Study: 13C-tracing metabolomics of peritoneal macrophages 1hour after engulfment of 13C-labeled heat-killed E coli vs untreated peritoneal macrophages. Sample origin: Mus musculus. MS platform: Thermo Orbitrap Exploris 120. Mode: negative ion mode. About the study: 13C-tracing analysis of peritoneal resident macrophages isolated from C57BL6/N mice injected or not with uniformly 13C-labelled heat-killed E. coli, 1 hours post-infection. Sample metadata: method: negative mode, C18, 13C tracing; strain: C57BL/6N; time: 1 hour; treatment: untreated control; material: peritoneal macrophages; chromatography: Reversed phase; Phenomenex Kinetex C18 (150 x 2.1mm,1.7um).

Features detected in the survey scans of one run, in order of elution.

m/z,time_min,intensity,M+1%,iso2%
73.029,1.83,2.2e5,-,-
563.180,1.83,2.1e5,-,-
276.054,1.83,2.0e5,-,-
349.187,1.83,1.9e5,-,-
421.208,1.83,1.7e5,-,-
450.162,1.83,1.5e5,-,-
66.010,1.83,9.6e4,-,-
261.098,1.83,4.3e5,-,-
146.025,1.83,3.1e5,-,-
171.066,1.83,3.0e5,-,-
189.077,1.83,2.2e5,-,-
153.056,1.83,2.0e5,-,-
147.959,1.83,1.9e5,-,-
447.260,1.83,1.6e5,-,-
242.148,1.83,1.5e5,-,-
494.224,1.83,1.4e5,-,-
522.220,1.83,1.4e5,-,-
411.179,1.83,1.4e5,-,-
227.202,1.83,1.3e5,-,-
281.088,1.83,1.2e5,-,-
161.100,1.84,8.0e5,-,-
267.124,1.84,7.2e5,-,-
429.177,1.84,5.8e5,29,-
113.061,1.84,4.7e5,-,-
596.220,1.84,3.9e5,-,-
353.161,1.84,3.2e5,-,-
321.156,1.84,2.8e5,-,-
461.203,1.84,2.6e5,-,-
633.150,1.84,2.4e5,-,-
407.192,1.84,2.3e5,-,-
339.164,1.84,2.1e5,-,-
306.164,1.84,1.9e5,-,-
401.145,1.84,1.8e5,-,-
281.122,1.84,1.8e5,-,-
444.142,1.84,1.6e5,-,-
251.129,1.84,1.1e5,-,-
463.219,1.84,9.0e4,-,-
412.967,1.84,5.8e5,-,-
247.155,1.84,5.7e5,-,-
368.977,1.84,3.7e5,-,-
503.286,1.84,3.2e5,-,-
331.213,1.84,2.0e5,-,-
342.164,1.84,1.7e5,-,-
477.234,1.84,1.6e5,-,-
181.123,1.84,1.1e5,-,-
129.092,1.85,8.0e5,-,-
269.140,1.85,5.4e5,-,-
433.244,1.85,5.1e5,-,-
289.166,1.85,4.5e5,-,-
327.164,1.85,3.3e5,-,-
139.076,1.85,2.7e5,-,-
195.066,1.85,2.7e5,-,-
135.045,1.85,2.3e5,-,-
377.218,1.85,1.5e5,-,-
566.282,1.85,1.5e5,-,-
237.113,1.85,1.1e5,-,-
299.113,1.85,7.6e5,-,-
189.150,1.85,2.3e5,-,-
208.109,1.85,1.4e5,-,-
496.240,1.85,1.4e5,-,-
445.172,1.85,1.3e5,-,-
363.202,1.86,6.7e5,23,-
209.118,1.86,2.7e5,-,-
475.219,1.86,2.7e5,-,-
345.050,1.86,2.2e5,-,-
151.076,1.86,2.2e5,-,-
559.276,1.86,2.0e5,-,-
349.142,1.86,1.7e5,-,-
201.906,1.86,1.6e5,-,-
435.224,1.86,1.5e5,-,-
409.164,1.86,1.4e5,-,-
341.161,1.86,6.8e5,-,-
225.113,1.86,6.2e5,-,-
339.145,1.86,4.5e5,-,-
235.098,1.86,3.6e5,-,-
421.187,1.86,3.2e5,-,-
225.077,1.86,2.9e5,-,-
415.161,1.86,2.5e5,-,-
341.124,1.86,2.4e5,-,-
293.143,1.86,1.9e5,-,-
436.183,1.86,1.7e5,-,-
288.153,1.86,1.7e5,-,-
459.187,1.86,1.7e5,-,-
156.991,1.86,1.3e5,-,-
379.197,1.86,1.3e5,-,-
435.202,1.87,7.8e5,-,-
375.239,1.87,6.3e5,19,-
417.177,1.87,6.1e5,-,-
295.137,1.87,5.8e5,-,-
320.190,1.87,5.0e5,-,-
369.155,1.87,3.9e5,-,-
245.176,1.87,3.2e5,-,-
434.167,1.87,2.7e5,-,-
253.093,1.87,2.7e5,-,-
225.062,1.87,2.7e5,-,-
448.182,1.87,1.8e5,-,-
390.141,1.87,1.6e5,-,-
254.112,1.87,1.6e5,-,-
349.150,1.87,1.6e5,-,-
265.108,1.87,1.5e5,-,-
